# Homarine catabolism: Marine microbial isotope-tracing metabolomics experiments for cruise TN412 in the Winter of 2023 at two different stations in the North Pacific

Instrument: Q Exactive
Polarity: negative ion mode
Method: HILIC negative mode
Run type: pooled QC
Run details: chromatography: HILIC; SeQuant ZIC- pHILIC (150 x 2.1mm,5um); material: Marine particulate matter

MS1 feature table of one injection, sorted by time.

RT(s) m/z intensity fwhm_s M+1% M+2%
800 112.039 5.4e4 21 - -
800 188.057 5.3e4 17 - -
801 61.005 5.1e4 25 - -
802 350.868 4.9e4 17 - -
803 142.962 4.5e4 38 - -
805 122.035 3.2e5 48 - -
805 173.046 9.9e4 15 - -
805 61.027 7.4e4 29 - -
805 176.057 4.8e4 8 - -
805 84.044 4.2e4 18 - -
807 176.082 4.6e4 15 - -
808 300.894 6.1e4 23 - -
808 61.004 5.8e4 43 - -
810 150.030 8.3e4 7 - -
810 259.920 5.3e4 20 - -
810 76.003 4.8e4 7 - -
811 101.023 1.0e5 19 - -
812 159.030 4.3e4 50 - -
813 145.013 1.8e5 10 - -
813 183.067 8.1e4 24 - -
813 200.057 4.5e4 55 - -
813 230.105 4.3e4 32 - -
813 143.035 4.2e4 33 - -
814 63.999 7.1e4 218 - -
814 246.930 1.6e5 122 - -
814 177.040 8.7e4 13 - -
815 94.963 4.5e4 23 - -
815 248.922 4.1e4 14 - -
816 61.002 1.4e5 13 - -
817 135.944 1.3e5 112 - -
817 61.027 6.8e4 17 - -
818 61.017 4.2e5 4 - -
818 84.027 5.6e4 39 - -
818 297.886 5.1e4 26 - -
819 312.902 9.4e4 100 - -
819 112.985 5.3e4 24 - -
819 288.887 5.3e4 7 - -
820 80.964 3.9e5 143 - -
820 138.019 4.9e4 27 - -
820 292.906 4.8e4 18 - -
821 116.927 1.3e5 27 - -
821 333.060 1.1e5 7 - -
821 346.877 6.7e4 66 - -
822 342.879 4.9e4 50 - -
822 330.872 4.8e4 22 - -
822 87.019 4.2e4 17 - -
823 84.044 4.9e4 44 - -
823 155.035 4.3e4 11 - -
823 76.003 4.1e4 22 - -
824 72.008 6.4e4 23 - -
824 61.027 5.4e4 19 - -
824 117.019 5.2e4 8 - -
824 72.992 4.5e4 50 - -
826 89.023 1.1e5 11 - -
828 175.024 2.5e5 9 - -
828 288.887 5.3e4 5 - -
828 277.889 4.8e4 7 - -
830 154.061 5.1e4 15 - -
830 176.082 4.3e4 21 - -
833 61.017 3.3e5 5 - -
833 61.003 8.0e4 11 - -
833 112.998 4.8e4 52 - -
835 181.958 4.5e4 62 - -
835 142.962 4.1e4 60 - -
836 122.035 1.8e5 4 - -
837 61.017 2.8e5 4 - -
837 179.056 2.7e5 10 - -
839 103.003 2.5e5 9 - -
840 121.029 2.0e5 12 - -
840 115.003 1.1e5 14 - -
841 198.956 4.8e4 122 - -
841 180.958 2.5e5 125 - -
841 137.027 5.0e4 8 - -
842 61.004 6.0e4 6 - -
843 116.927 1.4e5 26 - -
843 227.916 6.2e4 9 - -
843 169.098 4.6e4 69 - -
843 72.992 4.5e4 19 - -
847 96.969 1.6e5 40 - -
847 132.983 1.2e5 80 - -
847 112.984 4.6e4 25 - -
848 238.949 9.8e4 55 - -
848 259.920 4.4e4 13 - -
849 61.027 6.5e4 17 - -
849 342.879 4.9e4 19 - -
850 61.017 3.4e5 6 - -
851 418.867 4.7e4 9 - -
851 230.105 4.1e4 7 - -
852 61.017 1.6e5 11 - -
852 286.889 5.0e4 38 - -
853 156.942 2.4e5 133 - -
853 262.908 1.1e5 7 - -
853 297.886 5.2e4 13 - -
855 158.035 4.3e4 9 - -
856 247.912 7.6e4 11 - -
856 288.887 4.4e4 14 - -
858 304.921 5.6e4 50 - -
858 112.039 4.4e4 48 - -
858 206.952 4.2e4 40 - -
859 107.037 5.5e4 33 - -
